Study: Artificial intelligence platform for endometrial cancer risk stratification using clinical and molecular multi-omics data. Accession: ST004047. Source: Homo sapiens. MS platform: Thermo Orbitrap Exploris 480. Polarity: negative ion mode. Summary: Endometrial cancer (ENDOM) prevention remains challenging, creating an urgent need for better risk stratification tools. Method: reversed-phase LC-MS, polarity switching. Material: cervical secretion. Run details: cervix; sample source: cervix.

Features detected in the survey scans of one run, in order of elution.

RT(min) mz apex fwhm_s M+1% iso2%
0.71 381.883 1.1e6 3 - -
0.71 145.999 1.1e6 3 - -
0.71 131.046 7.5e5 9 - -
0.71 161.046 7.1e5 4 - -
0.71 214.049 6.7e5 5 - -
0.71 197.940 6.5e5 3 - -
0.72 112.052 2.9e6 2 - -
0.72 208.985 2.3e6 3 - -
0.72 127.051 1.1e6 6 - -
0.72 242.080 1.1e6 7 - -
0.72 237.091 1.0e6 3 - -
0.72 239.924 1.0e6 7 - -
0.72 341.904 7.7e5 5 - -
0.72 484.693 7.5e5 4 - -
0.72 242.034 7.5e5 11 - -
0.72 168.043 7.3e5 10 - -
0.72 466.721 6.5e5 4 - -
0.72 241.922 6.1e5 5 - -
0.72 468.718 5.3e5 4 - -
0.73 355.842 2.5e6 6 - -
0.73 359.836 1.9e6 6 - -
0.73 114.056 1.9e6 2 - -
0.73 275.054 1.6e6 5 - -
0.73 283.945 1.5e6 6 - -
0.73 119.947 1.5e6 5 - -
0.73 373.813 1.5e6 7 - -
0.73 299.880 1.4e6 7 - -
0.73 245.043 1.2e6 6 - -
0.73 227.983 1.2e6 9 - -
0.73 192.988 1.1e6 8 - -
0.73 285.942 1.0e6 7 - -
0.73 221.067 9.3e5 3 - -
0.73 217.048 9.0e5 3 - -
0.73 417.794 8.7e5 6 - -
0.73 131.083 8.5e5 3 - -
0.73 343.901 8.4e5 4 - -
0.73 163.018 8.1e5 3 - -
0.73 591.670 7.4e5 4 - -
0.73 473.756 7.2e5 9 - -
0.73 212.023 7.0e5 5 - -
0.73 663.606 6.7e5 5 - -
0.73 197.970 6.5e5 11 - -
0.73 667.600 5.6e5 5 - -
0.73 174.088 5.4e5 5 - -
0.73 593.667 5.2e5 5 - -
0.73 121.944 4.9e5 5 - -
0.73 401.859 4.8e5 4 - -
0.73 529.717 4.7e5 5 - -
0.73 315.024 4.3e5 3 - -
0.73 361.833 4.2e5 4 - -
0.73 359.874 4.0e5 3 - -
0.73 389.787 3.9e5 5 - -
0.73 487.733 3.9e5 3 - -
0.73 444.879 3.6e5 3 - -
0.73 199.967 3.5e5 3 - -
0.73 80.965 3.5e5 4 - -
0.73 260.980 3.3e5 5 - -
0.74 204.004 3.1e6 7 - -
0.74 221.852 3.0e6 2 - -
0.74 219.855 2.9e6 3 - -
0.74 195.051 2.4e6 9 - -
0.74 257.819 2.4e6 2 - -
0.74 560.591 2.2e6 6 - -
0.74 102.056 2.2e6 7 - -
0.74 255.822 2.2e6 2 - -
0.74 209.961 2.0e6 5 - -
0.74 170.833 1.5e6 6 - -
0.74 415.797 1.4e6 4 - -
0.74 297.883 1.3e6 7 - -
0.74 181.839 1.3e6 6 - -
0.74 366.057 1.1e6 6 - -
0.74 258.056 1.1e6 4 - -
0.74 383.119 1.1e6 4 - -
0.74 371.816 1.1e6 7 - -
0.74 413.800 1.1e6 7 - -
0.74 223.849 1.0e6 3 - -
0.74 168.836 1.0e6 5 - -
0.74 599.094 1.0e6 3 - -
0.74 219.845 9.9e5 3 - -
0.74 172.830 9.0e5 5 - -
0.74 533.712 8.9e5 5 - -
0.74 136.007 8.8e5 4 - -
0.74 431.772 8.1e5 7 - -
0.74 638.518 8.1e5 5 - -
0.74 605.647 7.8e5 5 - -
0.74 130.062 7.6e5 3 - -
0.74 547.688 7.4e5 5 - -
0.74 433.768 7.1e5 5 - -
0.74 241.960 6.9e5 7 - -
0.74 531.715 6.7e5 5 - -
0.74 609.641 6.6e5 6 - -
0.74 814.392 6.4e5 5 - -
0.74 491.727 6.3e5 5 - -
0.74 301.877 6.0e5 6 - -
0.74 752.438 6.0e5 5 - -
0.74 589.673 5.8e5 5 - -
0.74 182.057 5.8e5 3 - -
0.74 915.407 5.8e5 5 - -
0.74 649.629 5.3e5 5 - -
0.74 471.758 5.3e5 5 - -
